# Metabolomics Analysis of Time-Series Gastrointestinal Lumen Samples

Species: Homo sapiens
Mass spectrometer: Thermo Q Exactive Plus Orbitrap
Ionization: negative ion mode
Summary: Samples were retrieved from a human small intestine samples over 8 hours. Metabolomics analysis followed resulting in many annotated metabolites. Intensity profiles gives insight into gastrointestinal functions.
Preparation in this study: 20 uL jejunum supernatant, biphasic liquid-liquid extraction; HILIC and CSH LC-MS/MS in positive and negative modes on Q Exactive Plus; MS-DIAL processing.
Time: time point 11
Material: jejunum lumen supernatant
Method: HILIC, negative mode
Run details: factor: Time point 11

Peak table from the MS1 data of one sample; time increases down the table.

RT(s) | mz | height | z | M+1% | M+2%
147 | 127.038 | 1.2e5 | - | - | -
147 | 144.922 | 5.8e5 | - | - | -
147 | 171.011 | 1.3e5 | 1 | 9 | -
147 | 141.018 | 1.0e5 | - | - | -
148 | 253.071 | 2.9e5 | - | - | -
148 | 561.326 | 1.0e5 | 1 | 30 | -
149 | 227.091 | 9.0e4 | - | - | -
149 | 131.033 | 6.0e5 | 1 | 7 | -
149 | 187.060 | 2.5e5 | 1 | 12 | -
149 | 134.863 | 3.1e5 | - | - | -
149 | 65.013 | 2.7e5 | - | - | -
149 | 266.017 | 1.3e5 | - | - | -
150 | 144.922 | 6.0e5 | - | - | -
150 | 132.866 | 4.6e5 | - | - | -
150 | 116.927 | 3.7e5 | - | - | -
150 | 85.028 | 2.3e5 | - | - | -
150 | 136.861 | 1.3e5 | - | - | -
150 | 197.021 | 7.5e5 | 1 | 6 | 33
150 | 131.033 | 7.5e5 | 1 | 6 | -
150 | 112.984 | 4.1e5 | - | - | -
150 | 187.040 | 1.0e5 | - | - | -
150 | 195.076 | 9.9e4 | - | - | -
151 | 166.049 | 2.1e5 | 1 | 9 | -
151 | 144.922 | 5.7e5 | - | - | -
151 | 171.830 | 1.6e5 | - | - | -
151 | 301.012 | 1.5e5 | - | - | -
151 | 140.984 | 9.2e4 | - | - | -
152 | 202.107 | 4.4e5 | 1 | 12 | -
152 | 287.022 | 4.5e5 | 2 | 28 | -
152 | 169.832 | 3.0e5 | - | - | -
153 | 123.043 | 1.5e5 | 1 | 9 | -
153 | 155.070 | 1.0e5 | - | - | -
153 | 167.033 | 2.8e5 | 1 | 11 | -
153 | 108.020 | 2.5e5 | 1 | 8 | -
153 | 379.128 | 1.2e5 | - | - | -
153 | 251.055 | 1.2e5 | - | - | -
154 | 273.061 | 1.2e5 | - | - | -
155 | 129.054 | 3.9e5 | 1 | 7 | -
155 | 112.984 | 3.7e5 | - | - | -
155 | 108.020 | 2.3e5 | - | - | -
155 | 239.055 | 4.7e5 | 1 | 15 | -
155 | 111.018 | 3.1e5 | - | - | -
155 | 159.028 | 2.3e5 | 1 | 10 | -
155 | 97.028 | 1.7e5 | 1 | 7 | -
155 | 177.021 | 1.1e5 | - | - | -
156 | 158.081 | 5.0e5 | 1 | 8 | -
156 | 184.060 | 2.6e5 | 1 | 10 | -
157 | 205.049 | 1.2e5 | - | - | -
157 | 65.013 | 2.9e5 | - | - | -
157 | 232.975 | 1.1e5 | - | - | -
158 | 217.051 | 1.5e5 | - | - | -
158 | 144.922 | 5.9e5 | - | - | -
158 | 116.927 | 3.7e5 | - | - | -
158 | 160.934 | 1.2e5 | - | - | -
158 | 253.028 | 1.0e5 | - | - | -
158 | 173.044 | 2.7e5 | 1 | 7 | -
158 | 169.049 | 2.6e5 | - | - | -
159 | 111.007 | 9.8e4 | - | - | -
159 | 144.922 | 5.8e5 | - | - | -
159 | 258.991 | 1.7e5 | 1 | 14 | -
160 | 112.984 | 4.1e5 | - | - | -
160 | 147.065 | 1.4e5 | - | - | -
160 | 225.039 | 1.3e5 | - | - | -
160 | 187.060 | 4.4e5 | 1 | 9 | -
160 | 116.927 | 3.4e5 | - | - | -
162 | 144.922 | 5.7e5 | - | - | -
162 | 471.240 | 1.9e5 | - | - | -
162 | 228.050 | 2.1e5 | - | - | -
163 | 65.013 | 2.6e5 | - | - | -
163 | 246.991 | 2.9e5 | 1 | 9 | 5
163 | 194.052 | 1.4e5 | - | - | -
164 | 215.055 | 1.4e5 | - | - | -
165 | 170.044 | 1.6e5 | 1 | 9 | -
166 | 131.033 | 3.4e5 | - | - | -
166 | 65.013 | 2.8e5 | - | - | -
168 | 202.107 | 4.3e5 | 1 | 11 | -
168 | 232.975 | 3.4e5 | 1 | 8 | 6
168 | 183.065 | 1.8e5 | - | - | -
168 | 112.984 | 3.7e5 | - | - | -
169 | 113.023 | 1.4e5 | - | - | -
169 | 147.065 | 5.4e5 | 1 | 6 | -
171 | 240.134 | 2.9e5 | 1 | 14 | -
171 | 241.082 | 6.4e5 | 1 | 11 | -
172 | 159.065 | 3.4e5 | 1 | 8 | -
172 | 65.013 | 2.1e5 | - | - | -
173 | 167.835 | 2.5e5 | - | - | -
174 | 277.059 | 6.7e5 | 1 | 11 | 33
174 | 209.021 | 2.9e5 | - | - | -
174 | 211.018 | 9.5e4 | - | - | -
174 | 87.044 | 3.7e5 | - | - | -
174 | 273.061 | 3.6e5 | 1 | 13 | -
174 | 221.901 | 1.0e5 | - | - | -
174 | 193.013 | 9.1e4 | - | - | -
174 | 245.092 | 3.0e5 | 1 | 14 | -
175 | 187.006 | 4.1e5 | 1 | 9 | -
175 | 119.030 | 2.5e5 | - | - | -
175 | 167.033 | 2.3e5 | 1 | 11 | -
175 | 211.060 | 2.1e5 | - | - | -
175 | 85.028 | 1.7e5 | - | - | -
175 | 99.924 | 8.4e4 | - | - | -
175 | 132.866 | 4.2e5 | - | - | -
175 | 101.932 | 3.6e5 | 1 | 7 | -
175 | 195.012 | 1.5e5 | - | - | -
175 | 98.938 | 1.4e5 | - | - | -
175 | 133.013 | 1.2e5 | - | - | -
175 | 269.066 | 1.1e5 | - | - | -
175 | 344.043 | 8.9e4 | - | - | -
176 | 144.922 | 7.0e5 | - | - | -
176 | 257.066 | 5.7e5 | 1 | 11 | 8
176 | 241.071 | 1.9e5 | - | - | -
176 | 271.081 | 1.8e5 | 1 | 15 | -
176 | 117.018 | 1.6e5 | - | - | -
176 | 75.007 | 1.5e5 | - | - | -
176 | 199.071 | 1.3e5 | - | - | -
176 | 247.999 | 1.2e5 | - | - | -
176 | 102.930 | 1.0e5 | - | - | -
176 | 261.060 | 9.6e4 | - | - | -
176 | 239.091 | 9.2e4 | - | - | -
176 | 251.011 | 3.4e5 | 2 | 26 | -
176 | 186.076 | 1.9e5 | - | - | -
176 | 88.039 | 9.5e4 | - | - | -
177 | 103.038 | 7.4e5 | 1 | 5 | -
177 | 239.996 | 4.5e5 | 1 | 11 | -
177 | 188.091 | 2.7e5 | - | - | -
177 | 65.013 | 2.5e5 | - | - | -
177 | 259.016 | 2.3e5 | - | - | -
177 | 245.011 | 2.2e5 | 2 | 25 | -
177 | 84.007 | 2.2e5 | - | - | -
177 | 173.961 | 1.6e5 | - | - | -
177 | 96.958 | 1.4e5 | - | - | -
177 | 201.075 | 1.3e5 | - | - | -
177 | 229.071 | 1.2e5 | - | - | -
177 | 85.003 | 1.2e5 | - | - | -
177 | 237.076 | 1.2e5 | - | - | -
177 | 293.066 | 1.0e5 | - | - | -
177 | 237.039 | 1.0e5 | - | - | -
177 | 145.922 | 9.4e4 | - | - | -
177 | 300.139 | 8.5e4 | 2 | 31 | -
177 | 89.023 | 6.8e5 | - | - | -
177 | 194.995 | 5.4e5 | 1 | 6 | 5
177 | 112.984 | 4.8e5 | - | - | -
177 | 183.065 | 4.4e5 | 1 | 10 | 7
177 | 187.940 | 4.3e5 | - | - | -
177 | 311.168 | 3.8e5 | 1 | 18 | -
177 | 253.071 | 3.8e5 | 1 | 16 | -
177 | 184.060 | 3.6e5 | 1 | 9 | -
177 | 325.183 | 3.0e5 | 1 | 25 | -
177 | 225.039 | 2.9e5 | - | - | -
177 | 266.017 | 2.8e5 | 2 | 25 | -
177 | 165.018 | 2.8e5 | 1 | 15 | -
177 | 221.044 | 2.7e5 | 1 | 17 | -
177 | 173.044 | 2.6e5 | - | - | -
177 | 263.022 | 2.3e5 | - | - | -
177 | 223.060 | 2.2e5 | - | - | -
177 | 245.066 | 1.9e5 | - | - | -
177 | 255.134 | 1.8e5 | - | - | -
177 | 182.044 | 1.7e5 | - | - | -
177 | 269.627 | 1.6e5 | 2 | 38 | -
177 | 143.033 | 1.6e5 | - | - | -
177 | 490.316 | 1.6e5 | 1 | 29 | -
177 | 87.007 | 1.5e5 | - | - | -
177 | 315.086 | 1.5e5 | 1 | 21 | 18
177 | 297.152 | 1.5e5 | - | - | -
177 | 227.055 | 1.4e5 | - | - | -
177 | 231.015 | 1.4e5 | - | - | -
177 | 232.930 | 1.4e5 | 1 | 24 | -
177 | 145.049 | 1.3e5 | - | - | -
177 | 185.044 | 1.2e5 | - | - | -
177 | 279.086 | 1.1e5 | - | - | -
177 | 111.007 | 1.1e5 | - | - | -
177 | 253.107 | 1.0e5 | - | - | -
177 | 277.071 | 1.0e5 | - | - | -
177 | 267.086 | 9.7e4 | - | - | -
177 | 341.065 | 9.4e4 | - | - | -
177 | 353.087 | 8.9e4 | - | - | -
177 | 293.178 | 8.6e4 | - | - | -
177 | 250.071 | 8.5e4 | - | - | -
178 | 254.066 | 6.4e5 | - | - | -
178 | 265.147 | 1.9e5 | 1 | 22 | -
178 | 195.028 | 1.6e5 | - | - | -
178 | 197.055 | 1.4e5 | - | - | -
178 | 243.050 | 1.3e5 | - | - | -
178 | 140.984 | 1.3e5 | - | - | -
178 | 117.927 | 1.2e5 | - | - | -
178 | 209.044 | 1.2e5 | - | - | -
178 | 446.290 | 1.2e5 | 1 | 25 | -
178 | 367.102 | 9.7e4 | - | - | -
178 | 115.013 | 9.3e4 | - | - | -
178 | 197.080 | 9.3e4 | - | - | -
178 | 215.091 | 9.1e4 | - | - | -
178 | 210.076 | 9.0e4 | - | - | -
178 | 204.065 | 2.7e5 | - | - | -
178 | 286.140 | 1.0e5 | - | - | -
178 | 235.060 | 1.0e5 | - | - | -
179 | 220.060 | 1.7e5 | 1 | 15 | -
179 | 124.039 | 7.2e5 | - | - | -
179 | 276.111 | 2.0e5 | - | - | -
179 | 255.069 | 8.9e4 | - | - | -
180 | 215.055 | 3.3e5 | 1 | 11 | -
180 | 192.065 | 1.7e5 | - | - | -
181 | 225.076 | 6.4e5 | 1 | 12 | -
181 | 164.985 | 5.9e5 | 1 | 4 | 5
181 | 255.086 | 1.4e5 | - | - | -
181 | 323.053 | 9.7e4 | - | - | -
182 | 144.922 | 6.5e5 | - | - | -
182 | 169.832 | 3.1e5 | - | - | -
182 | 167.835 | 2.6e5 | - | - | -
182 | 241.118 | 2.5e5 | 1 | 11 | -
182 | 154.013 | 2.0e5 | - | - | -
182 | 125.042 | 1.9e5 | 1 | 8 | -
182 | 171.830 | 1.5e5 | - | - | -
183 | 132.866 | 3.8e5 | - | - | -
183 | 160.934 | 1.9e5 | - | - | -
184 | 103.038 | 2.7e5 | - | - | -
184 | 133.990 | 2.3e5 | - | - | -
184 | 157.049 | 1.1e5 | - | - | -
184 | 144.922 | 6.2e5 | - | - | -
185 | 187.060 | 1.7e5 | 1 | 10 | -
185 | 229.047 | 9.9e4 | - | - | -
186 | 239.076 | 1.8e5 | 1 | 11 | -
186 | 157.013 | 2.9e5 | 1 | 9 | -
186 | 207.050 | 1.9e5 | - | - | -
186 | 161.044 | 5.5e5 | 1 | 7 | -
186 | 568.293 | 2.3e5 | 1 | 34 | 7
186 | 134.059 | 1.3e5 | - | - | -
186 | 236.092 | 1.2e5 | 1 | 16 | -
188 | 112.984 | 3.9e5 | - | - | -
188 | 84.007 | 2.1e5 | - | - | -
188 | 251.076 | 1.3e5 | - | - | -
188 | 128.034 | 9.1e4 | - | - | -
188 | 349.092 | 8.6e4 | - | - | -
188 | 181.060 | 3.2e5 | 1 | 10 | -
188 | 196.060 | 3.0e5 | 1 | 10 | -
188 | 181.994 | 2.0e5 | - | - | -
188 | 213.039 | 1.6e5 | - | - | -
188 | 169.049 | 3.1e5 | 1 | 10 | -
189 | 132.866 | 3.3e5 | - | - | -
189 | 65.013 | 1.6e5 | - | - | -
189 | 170.044 | 1.2e5 | - | - | -
189 | 144.065 | 2.4e5 | 1 | 8 | -
190 | 103.038 | 3.0e5 | - | - | -
190 | 188.091 | 2.4e5 | - | - | -
190 | 156.029 | 1.3e5 | - | - | -
191 | 89.023 | 4.2e5 | - | - | -
192 | 116.927 | 3.0e5 | - | - | -
192 | 103.038 | 2.8e5 | - | - | -
192 | 144.922 | 5.9e5 | 1 | 2 | -
192 | 115.038 | 1.7e5 | - | - | -
192 | 127.038 | 1.1e5 | - | - | -
194 | 192.049 | 1.9e5 | - | - | -
194 | 144.922 | 6.0e5 | - | - | -
194 | 112.984 | 3.9e5 | - | - | -
194 | 201.075 | 1.7e5 | - | - | -
194 | 200.055 | 1.2e5 | - | - | -
195 | 65.013 | 3.0e5 | - | - | -
195 | 227.055 | 1.4e5 | 1 | 15 | -
196 | 109.039 | 1.1e5 | - | - | -
197 | 183.065 | 3.8e5 | 1 | 11 | -
197 | 89.023 | 3.5e5 | - | - | -
197 | 264.087 | 4.0e5 | 1 | 15 | -
197 | 112.984 | 3.9e5 | - | - | -
197 | 116.927 | 3.2e5 | - | - | -
197 | 103.038 | 2.9e5 | - | - | -
197 | 230.996 | 2.5e5 | - | - | -
197 | 241.118 | 1.8e5 | - | - | -
197 | 153.018 | 1.4e5 | - | - | -
197 | 471.240 | 1.2e5 | 1 | 31 | -
197 | 111.007 | 9.4e4 | - | - | -
198 | 144.922 | 5.9e5 | - | - | -
198 | 136.990 | 1.0e5 | - | - | -
198 | 213.016 | 1.5e5 | - | - | -
198 | 177.039 | 1.3e5 | 1 | 9 | -
199 | 116.927 | 2.8e5 | - | - | -
199 | 103.038 | 2.8e5 | - | - | -
199 | 227.066 | 1.8e5 | 1 | 18 | -
199 | 263.043 | 1.4e5 | 1 | 10 | 38
200 | 194.044 | 1.1e5 | - | - | -
200 | 273.072 | 1.9e5 | - | - | -
201 | 233.065 | 2.9e5 | 1 | 10 | -
201 | 145.013 | 6.7e5 | - | - | -
201 | 89.023 | 3.8e5 | - | - | -
201 | 101.023 | 1.4e5 | - | - | -
201 | 240.138 | 1.6e5 | 1 | 11 | -
201 | 236.113 | 9.5e4 | 1 | 7 | -
202 | 165.040 | 5.2e5 | 1 | 7 | -
202 | 152.034 | 4.2e5 | - | - | -
202 | 258.019 | 1.1e5 | - | - | -
202 | 110.034 | 1.0e5 | - | - | -
202 | 153.040 | 4.4e5 | - | - | -
202 | 197.043 | 1.2e5 | - | - | -
202 | 84.007 | 1.0e5 | - | - | -
203 | 65.013 | 3.2e5 | - | - | -
203 | 101.023 | 3.0e5 | - | - | -
203 | 144.922 | 5.6e5 | - | - | -
204 | 152.034 | 6.1e5 | 1 | 7 | -
204 | 101.023 | 2.8e5 | - | - | -
205 | 89.023 | 4.1e5 | - | - | -
206 | 65.013 | 3.4e5 | - | - | -
207 | 103.038 | 2.4e5 | - | - | -
207 | 223.045 | 8.9e4 | - | - | -
207 | 144.922 | 5.8e5 | - | - | -
208 | 213.016 | 3.7e5 | 1 | 7 | 29
208 | 170.044 | 2.3e5 | 1 | 10 | -
208 | 177.039 | 2.1e5 | 1 | 8 | -
208 | 173.080 | 1.0e5 | - | - | -
208 | 85.028 | 6.5e5 | - | - | -
208 | 89.023 | 4.2e5 | - | - | -
208 | 143.033 | 1.8e5 | - | - | -
209 | 116.927 | 3.5e5 | - | - | -
209 | 132.866 | 2.9e5 | - | - | -
209 | 103.038 | 2.2e5 | - | - | -
209 | 130.021 | 8.8e4 | - | - | -
209 | 144.922 | 6.1e5 | - | - | -
209 | 188.091 | 2.3e5 | - | - | -
209 | 211.060 | 2.2e5 | - | - | -
209 | 134.893 | 1.9e5 | - | - | -
209 | 317.113 | 1.3e5 | - | - | -
209 | 293.066 | 1.2e5 | - | - | -
209 | 116.024 | 1.2e5 | - | - | -
209 | 224.032 | 1.1e5 | - | - | -
209 | 462.321 | 8.9e4 | - | - | -
210 | 169.049 | 1.0e5 | - | - | -
210 | 223.060 | 1.3e5 | - | - | -
211 | 217.016 | 1.2e5 | - | - | -
211 | 299.053 | 6.2e5 | 1 | 11 | 31
211 | 173.044 | 3.7e5 | 1 | 9 | -
211 | 65.013 | 2.7e5 | - | - | -
211 | 253.001 | 2.5e5 | - | - | -
213 | 61.987 | 3.5e5 | - | - | -
213 | 277.092 | 1.3e5 | 1 | 13 | -
213 | 181.013 | 1.1e5 | - | - | -
213 | 65.013 | 2.2e5 | - | - | -
214 | 116.034 | 1.8e5 | - | - | -
214 | 213.039 | 1.2e5 | 1 | 12 | -
215 | 144.922 | 6.7e5 | - | - | -
215 | 116.927 | 3.5e5 | - | - | -
215 | 132.866 | 3.1e5 | - | - | -
215 | 254.079 | 2.6e5 | - | - | -
215 | 61.987 | 4.5e5 | - | - | -
215 | 515.303 | 2.9e5 | 1 | 34 | -
216 | 103.038 | 2.3e5 | - | - | -
216 | 169.013 | 1.2e5 | - | - | -
216 | 112.984 | 4.2e5 | - | - | -
216 | 123.018 | 9.6e4 | - | - | -
217 | 84.007 | 2.2e5 | - | - | -
217 | 236.092 | 1.8e5 | - | - | -
217 | 65.013 | 2.8e5 | - | - | -
218 | 254.043 | 1.9e5 | - | - | -
218 | 257.066 | 3.5e5 | 1 | 15 | 5
218 | 287.070 | 1.3e5 | - | - | -
218 | 218.066 | 1.2e5 | - | - | -
218 | 279.111 | 1.1e5 | - | - | -
218 | 243.134 | 3.9e5 | 1 | 15 | -
218 | 409.113 | 9.2e4 | - | - | -
219 | 144.922 | 6.5e5 | - | - | -
219 | 103.038 | 2.1e5 | - | - | -
220 | 183.065 | 1.8e5 | 1 | 11 | -
221 | 116.927 | 2.8e5 | - | - | -
221 | 239.055 | 1.3e5 | - | - | -
221 | 116.919 | 1.2e5 | - | - | -
222 | 144.922 | 5.6e5 | - | - | -
222 | 133.049 | 1.3e5 | - | - | -
222 | 84.007 | 2.2e5 | - | - | -
222 | 103.038 | 1.8e5 | - | - | -
222 | 65.013 | 2.7e5 | 1 | 5 | -
224 | 159.065 | 1.2e5 | - | - | -
224 | 153.867 | 8.9e4 | - | - | -
224 | 159.028 | 1.3e5 | - | - | -
224 | 197.044 | 3.4e5 | 1 | 11 | -
224 | 98.938 | 1.0e5 | - | - | -
224 | 132.866 | 2.3e5 | - | - | -
224 | 137.034 | 2.0e5 | - | - | -
224 | 465.320 | 1.2e5 | - | - | -
225 | 173.044 | 2.0e5 | 1 | 9 | -
225 | 116.927 | 2.6e5 | - | - | -
226 | 137.034 | 2.9e5 | - | - | -
226 | 144.922 | 5.6e5 | - | - | -
226 | 222.991 | 3.3e5 | 1 | 7 | -
227 | 137.034 | 3.3e5 | 1 | 7 | -
227 | 509.285 | 9.8e4 | 1 | 33 | -
228 | 116.927 | 2.5e5 | - | - | -
228 | 144.922 | 5.4e5 | - | - | -
228 | 482.266 | 2.2e5 | - | - | -
229 | 244.081 | 2.1e5 | 1 | 12 | -
229 | 156.065 | 1.3e5 | 1 | 10 | -
230 | 65.013 | 2.5e5 | - | - | -
231 | 84.007 | 1.0e5 | - | - | -
231 | 116.927 | 2.3e5 | - | - | -
231 | 61.987 | 2.8e5 | - | - | -
231 | 144.922 | 5.3e5 | - | - | -
231 | 103.038 | 1.4e5 | - | - | -
232 | 144.922 | 5.7e5 | - | - | -
232 | 103.038 | 1.5e5 | - | - | -
233 | 257.066 | 4.0e5 | 1 | 12 | -
233 | 84.007 | 1.5e5 | - | - | -
234 | 65.013 | 2.5e5 | - | - | -
234 | 112.984 | 3.4e5 | - | - | -
235 | 144.922 | 5.7e5 | - | - | -
236 | 144.922 | 6.4e5 | - | - | -
236 | 269.066 | 1.8e5 | - | - | -
